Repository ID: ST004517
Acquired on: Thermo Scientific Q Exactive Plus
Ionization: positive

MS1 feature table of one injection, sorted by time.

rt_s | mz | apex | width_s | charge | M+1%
50 | 250.128 | 4.1e6 | 4 | - | -
50 | 188.115 | 4.0e6 | 3 | - | -
50 | 212.103 | 3.9e6 | 3 | - | -
50 | 246.145 | 3.5e6 | 3 | - | -
50 | 123.091 | 3.3e6 | 3 | - | -
50 | 134.027 | 3.0e6 | 2 | - | -
50 | 316.150 | 3.0e6 | 3 | - | -
50 | 226.118 | 3.0e6 | 3 | - | -
50 | 269.161 | 2.9e6 | 3 | - | -
50 | 216.098 | 2.7e6 | 3 | - | -
50 | 155.081 | 2.7e6 | 3 | - | -
50 | 158.092 | 2.6e6 | 3 | - | -
50 | 233.149 | 2.6e6 | 4 | - | -
50 | 454.203 | 2.6e6 | 2 | - | -
50 | 165.102 | 2.5e6 | 3 | - | -
50 | 232.129 | 2.5e6 | 3 | - | -
50 | 292.085 | 2.5e6 | 2 | - | -
50 | 214.118 | 2.2e6 | 3 | - | -
50 | 341.181 | 2.2e6 | 2 | - | -
50 | 158.081 | 2.2e6 | 4 | - | -
50 | 126.055 | 2.1e6 | 6 | - | -
50 | 274.139 | 2.0e6 | 2 | - | -
50 | 263.124 | 2.0e6 | 3 | - | -
50 | 95.060 | 1.8e6 | 4 | - | -
50 | 174.112 | 1.8e6 | 2 | - | -
50 | 267.133 | 1.7e6 | 3 | - | -
50 | 211.108 | 1.7e6 | 3 | - | -
50 | 239.139 | 1.6e6 | 6 | - | -
50 | 375.223 | 1.6e6 | 2 | - | -
50 | 201.123 | 1.6e6 | 3 | - | -
50 | 287.135 | 1.6e6 | 6 | - | -
50 | 275.124 | 1.5e6 | 3 | - | -
50 | 241.129 | 1.4e6 | 4 | - | -
50 | 252.170 | 1.4e6 | 3 | - | -
50 | 257.149 | 1.4e6 | 3 | - | -
50 | 332.145 | 1.3e6 | 3 | - | -
50 | 237.160 | 1.3e6 | 2 | - | -
50 | 303.129 | 1.3e6 | 5 | - | -
50 | 432.171 | 1.3e6 | 5 | - | -
50 | 153.102 | 1.2e6 | 3 | - | -
50 | 88.022 | 1.1e6 | 4 | - | -
50 | 218.114 | 1.1e6 | 6 | - | -
50 | 246.133 | 1.1e6 | 2 | - | -
50 | 351.176 | 9.5e5 | 5 | - | -
50 | 373.171 | 9.4e5 | 5 | - | -
50 | 290.123 | 8.8e5 | 6 | - | -
50 | 202.107 | 8.0e5 | 3 | - | -
50 | 111.044 | 7.3e5 | 8 | - | -
50 | 202.082 | 6.7e5 | 5 | - | -
51 | 294.118 | 4.2e6 | 3 | - | -
51 | 152.054 | 4.0e6 | 5 | - | -
51 | 215.103 | 4.0e6 | 3 | - | -
51 | 258.108 | 3.5e6 | 3 | - | -
51 | 188.092 | 3.5e6 | 3 | - | -
51 | 261.144 | 3.5e6 | 3 | - | -
51 | 268.104 | 3.1e6 | 3 | - | -
51 | 285.144 | 2.9e6 | 4 | - | -
51 | 327.202 | 2.9e6 | 2 | - | -
51 | 251.175 | 2.8e6 | 3 | - | -
51 | 213.087 | 2.6e6 | 3 | - | -
51 | 259.129 | 2.4e6 | 3 | - | -
51 | 277.139 | 2.3e6 | 3 | - | -
51 | 195.113 | 2.3e6 | 3 | - | -
51 | 273.144 | 2.2e6 | 3 | - | -
51 | 274.103 | 2.1e6 | 3 | - | -
51 | 206.066 | 2.0e6 | 6 | - | -
51 | 361.171 | 2.0e6 | 3 | - | -
51 | 326.182 | 1.9e6 | 2 | - | -
51 | 243.134 | 1.8e6 | 3 | - | -
51 | 209.128 | 1.7e6 | 3 | - | -
51 | 248.113 | 1.7e6 | 6 | - | -
51 | 269.149 | 1.6e6 | 4 | - | -
51 | 199.108 | 1.6e6 | 3 | - | -
51 | 302.134 | 1.5e6 | 7 | - | -
51 | 299.124 | 1.5e6 | 2 | - | -
51 | 253.155 | 1.5e6 | 2 | - | -
51 | 240.134 | 1.4e6 | 4 | - | -
51 | 184.060 | 1.3e6 | 3 | - | -
51 | 254.077 | 1.3e6 | 2 | - | -
51 | 241.118 | 1.3e6 | 5 | - | -
51 | 198.076 | 1.1e6 | 2 | - | -
51 | 172.097 | 1.1e6 | 2 | - | -
51 | 220.118 | 1.1e6 | 3 | - | -
51 | 194.117 | 1.1e6 | 2 | - | -
51 | 347.192 | 1.1e6 | 2 | - | -
51 | 242.113 | 1.0e6 | 4 | - | -
51 | 197.092 | 9.7e5 | 3 | - | -
51 | 240.098 | 9.6e5 | 4 | - | -
51 | 262.129 | 9.6e5 | 3 | - | -
51 | 252.134 | 9.0e5 | 4 | - | -
51 | 284.160 | 9.0e5 | 9 | - | -
51 | 470.261 | 8.3e5 | 2 | - | -
51 | 255.097 | 6.6e5 | 6 | - | -
52 | 294.154 | 2.4e6 | 5 | - | -
52 | 273.192 | 1.1e6 | 4 | - | -
52 | 143.050 | 6.9e5 | 3 | - | -
52 | 123.040 | 6.1e5 | 6 | - | -
52 | 249.046 | 5.7e5 | 3 | - | -
54 | 242.042 | 1.6e6 | 8 | - | -
54 | 353.192 | 6.2e5 | 5 | - | -
54 | 87.093 | 5.6e5 | 3 | - | -
54 | 335.181 | 5.2e5 | 5 | - | -
54 | 83.038 | 5.0e5 | 5 | - | -
54 | 406.245 | 4.9e5 | 4 | - | -
54 | 188.176 | 4.9e5 | 5 | - | -
54 | 196.154 | 4.7e5 | 5 | - | -
54 | 131.070 | 4.7e5 | 219 | - | -
55 | 279.134 | 3.9e6 | 7 | - | -
55 | 327.166 | 1.7e6 | 6 | - | -
55 | 247.111 | 1.5e6 | 6 | - | -
55 | 133.099 | 1.5e6 | 5 | - | -
55 | 189.052 | 1.4e6 | 5 | - | -
55 | 282.191 | 9.1e5 | 4 | - | -
55 | 198.007 | 7.3e5 | 5 | - | -
55 | 156.981 | 7.1e5 | 5 | - | -
55 | 321.066 | 6.9e5 | 5 | - | -
55 | 337.044 | 6.1e5 | 3 | - | -
55 | 125.043 | 5.0e5 | 6 | - | -
55 | 100.024 | 4.9e5 | 7 | - | -
55 | 296.170 | 4.8e5 | 3 | - | -
55 | 151.096 | 2.2e6 | 7 | - | -
55 | 182.029 | 2.1e6 | 12 | - | -
55 | 127.050 | 1.8e6 | 8 | - | -
55 | 259.030 | 1.1e6 | 5 | - | -
55 | 275.007 | 1.0e6 | 5 | - | -
55 | 203.031 | 8.7e5 | 5 | - | -
55 | 129.026 | 8.2e5 | 5 | - | -
55 | 112.032 | 8.1e5 | 4 | - | -
55 | 168.123 | 6.8e5 | 6 | - | -
55 | 200.040 | 6.0e5 | 6 | - | -
55 | 108.513 | 6.0e5 | 5 | - | -
55 | 187.009 | 5.3e5 | 4 | - | -
55 | 174.992 | 4.6e5 | 5 | - | -
56 | 101.023 | 1.1e6 | 6 | - | -
56 | 117.518 | 7.8e5 | 5 | - | -
56 | 120.021 | 7.3e5 | 5 | - | -
56 | 233.078 | 4.9e5 | 5 | - | -
57 | 195.123 | 2.8e6 | 8 | 1 | 9
57 | 247.058 | 5.5e5 | 5 | - | -
58 | 103.054 | 7.3e5 | 7 | - | -
58 | 209.102 | 5.1e5 | 7 | - | -
59 | 279.101 | 2.2e6 | 9 | 1 | 13
59 | 213.980 | 5.2e5 | 8 | - | -
59 | 240.180 | 6.2e5 | 9 | - | -
59 | 168.029 | 4.5e5 | 5 | - | -
61 | 98.512 | 2.8e6 | 12 | - | -
61 | 110.020 | 4.8e5 | 13 | - | -
61 | 99.512 | 4.5e5 | 16 | - | -
62 | 113.964 | 1.6e6 | 18 | - | -
68 | 172.977 | 9.6e5 | 15 | - | -
68 | 168.014 | 4.4e5 | 23 | - | -
69 | 128.951 | 4.9e5 | 17 | - | -
73 | 101.060 | 3.6e6 | 6 | 1 | 5
74 | 182.985 | 5.2e5 | 25 | - | -
74 | 159.969 | 5.0e5 | 13 | - | -
74 | 131.118 | 1.1e6 | 6 | - | -
74 | 141.959 | 8.6e5 | 24 | - | -
74 | 340.124 | 7.5e5 | 5 | 1 | 13
74 | 121.032 | 6.9e5 | 19 | - | -
76 | 219.134 | 4.3e6 | 3 | 1 | 10
76 | 280.139 | 4.2e6 | 3 | - | -
76 | 224.128 | 3.8e6 | 2 | 1 | 11
76 | 84.045 | 3.6e6 | 5 | - | -
76 | 173.140 | 3.4e6 | 2 | - | -
76 | 291.082 | 3.3e6 | 2 | 1 | 26
76 | 191.066 | 3.3e6 | 2 | - | -
76 | 131.034 | 3.1e6 | 2 | - | -
76 | 123.055 | 3.1e6 | 3 | - | -
76 | 190.107 | 3.0e6 | 2 | - | -
76 | 233.113 | 2.9e6 | 3 | - | -
76 | 434.224 | 2.8e6 | 2 | - | -
76 | 140.034 | 2.8e6 | 2 | - | -
76 | 175.595 | 2.8e6 | 2 | - | -
76 | 174.076 | 2.7e6 | 3 | - | -
76 | 208.064 | 2.5e6 | 2 | - | -
76 | 269.161 | 2.5e6 | 2 | - | -
76 | 128.107 | 2.4e6 | 2 | - | -
76 | 206.102 | 2.4e6 | 3 | - | -
76 | 84.081 | 2.3e6 | 4 | - | -
76 | 175.108 | 2.2e6 | 2 | - | -
76 | 208.611 | 2.2e6 | 2 | - | -
76 | 85.029 | 2.1e6 | 3 | - | -
76 | 199.605 | 2.0e6 | 2 | - | -
76 | 87.026 | 2.0e6 | 2 | - | -
76 | 321.129 | 1.9e6 | 2 | - | -
76 | 258.108 | 1.8e6 | 2 | - | -
76 | 305.134 | 1.7e6 | 5 | - | -
76 | 136.062 | 1.6e6 | 2 | - | -
76 | 188.092 | 1.6e6 | 6 | - | -
76 | 134.045 | 1.6e6 | 4 | - | -
76 | 272.172 | 1.6e6 | 2 | - | -
76 | 151.058 | 1.6e6 | 2 | - | -
76 | 301.151 | 1.5e6 | 3 | - | -
76 | 256.129 | 1.5e6 | 2 | - | -
76 | 189.076 | 1.5e6 | 2 | - | -
76 | 246.145 | 1.5e6 | 4 | - | -
76 | 275.124 | 1.4e6 | 3 | - | -
76 | 254.077 | 1.4e6 | 2 | - | -
76 | 214.119 | 1.4e6 | 2 | - | -
76 | 203.139 | 1.4e6 | 2 | - | -
